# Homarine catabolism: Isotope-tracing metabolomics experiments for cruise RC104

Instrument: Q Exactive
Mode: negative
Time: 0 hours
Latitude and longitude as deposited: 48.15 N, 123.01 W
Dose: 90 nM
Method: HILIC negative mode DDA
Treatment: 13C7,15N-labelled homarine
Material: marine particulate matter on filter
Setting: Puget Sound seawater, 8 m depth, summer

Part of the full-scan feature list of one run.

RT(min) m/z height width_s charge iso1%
0.06 61.987 3.9e6 49 - -
0.08 105.988 1.7e5 20 - -
0.11 85.998 9.9e4 20 - -
0.15 94.964 9.3e4 35 - -
0.17 82.953 1.7e6 90 - -
0.17 167.931 1.6e5 58 - -
0.19 84.950 7.1e5 69 - -
0.28 214.081 1.4e5 21 - -
0.30 61.001 1.2e5 10 - -
0.43 61.000 1.2e5 11 - -
0.50 214.081 1.4e5 17 - -
0.68 61.000 9.7e4 8 - -
0.74 214.081 1.6e5 32 - -
0.74 61.001 1.3e5 8 - -
0.74 122.966 1.2e5 120 - -
0.76 61.995 1.8e6 48 - -
0.87 61.995 1.6e6 43 - -
0.87 62.996 1.5e6 45 - -
1.00 107.035 9.4e5 6 1 3
1.00 132.056 3.4e5 6 - -
1.00 133.051 2.3e5 6 - -
1.00 145.051 2.2e5 6 - -
1.00 134.035 1.8e5 6 - -
1.00 121.051 1.8e5 6 - -
1.00 131.035 1.7e5 6 - -
1.00 163.062 1.6e5 6 - -
1.00 148.051 1.6e5 6 - -
1.00 92.024 1.5e5 8 - -
1.00 120.055 1.5e5 11 - -
1.00 147.067 1.3e5 6 - -
1.00 118.040 1.2e5 6 - -
1.00 122.035 1.2e5 6 - -
1.00 130.040 9.9e4 6 - -
1.00 171.067 9.9e4 6 - -
1.00 136.050 9.4e4 7 - -
1.06 61.001 1.2e5 9 - -
1.17 100.984 1.9e5 233 - -
1.24 162.959 1.1e5 89 - -
1.30 61.987 1.5e6 18 - -
1.30 188.939 1.0e5 88 - -
1.32 214.081 1.4e5 16 - -
1.41 308.005 1.1e5 14 1 11
1.52 223.019 2.0e5 10 - -
1.56 214.080 1.4e5 15 - -
1.58 171.138 1.1e5 19 1 13
1.61 61.000 1.2e5 17 - -
1.63 157.122 5.0e5 15 1 9
1.74 143.107 5.1e5 18 1 8
1.79 61.995 1.6e6 5 - -
1.88 213.160 1.1e5 19 - -
1.90 129.091 3.3e5 15 1 6
1.92 207.011 1.2e6 24 1 10
1.92 185.027 3.4e5 21 1 9
1.94 145.051 1.4e5 5 - -
1.94 242.176 1.4e5 18 1 19
1.97 183.011 3.5e5 20 1 7
1.97 214.081 1.3e5 7 - -
2.10 61.987 1.2e6 12 - -
2.10 199.006 1.1e5 20 1 12
2.12 214.080 1.4e5 22 - -
2.12 514.324 9.3e4 21 - -
2.14 214.144 1.5e5 12 1 15
2.14 171.102 1.0e5 31 - -
2.19 61.995 1.8e6 27 - -
2.21 115.075 4.3e6 12 1 6
2.21 213.963 2.5e5 31 1 10
2.23 61.000 1.5e5 20 - -
2.23 93.033 1.2e5 288 - -
2.26 62.996 1.7e6 51 - -
2.26 61.987 1.2e6 13 - -
2.28 91.021 9.0e5 15 - -
2.30 171.011 7.4e5 15 - -
2.30 61.001 1.3e5 25 - -
2.32 139.006 6.8e5 16 1 3
2.32 131.070 1.2e5 8 - -
2.35 225.160 7.3e5 11 1 14
2.35 135.044 2.9e5 7 - -
2.37 157.086 1.5e5 8 - -
2.37 155.070 1.2e5 6 - -
2.39 233.103 1.3e6 4 1 9
2.39 101.059 1.1e6 5 - -
2.39 483.318 2.3e5 4 - -
2.39 261.134 1.7e5 5 - -
2.39 351.129 1.1e5 7 - -
2.39 199.061 1.0e5 5 - -
2.42 370.234 1.2e5 5 - -
2.42 209.045 1.2e5 7 - -
2.42 153.031 1.2e5 7 - -
2.42 265.129 1.1e5 5 - -
2.44 107.035 3.6e5 9 - -
2.44 109.039 3.1e5 22 - -
2.44 132.056 2.1e5 11 - -
2.44 145.051 1.2e5 8 - -
2.44 92.024 1.1e5 18 - -
2.52 61.995 1.5e6 13 - -
2.55 61.987 1.6e6 12 - -
2.65 117.927 1.2e5 39 - -
2.65 61.115 9.5e4 13 - -
2.67 61.995 1.6e6 20 - -
2.67 61.987 8.5e5 12 - -
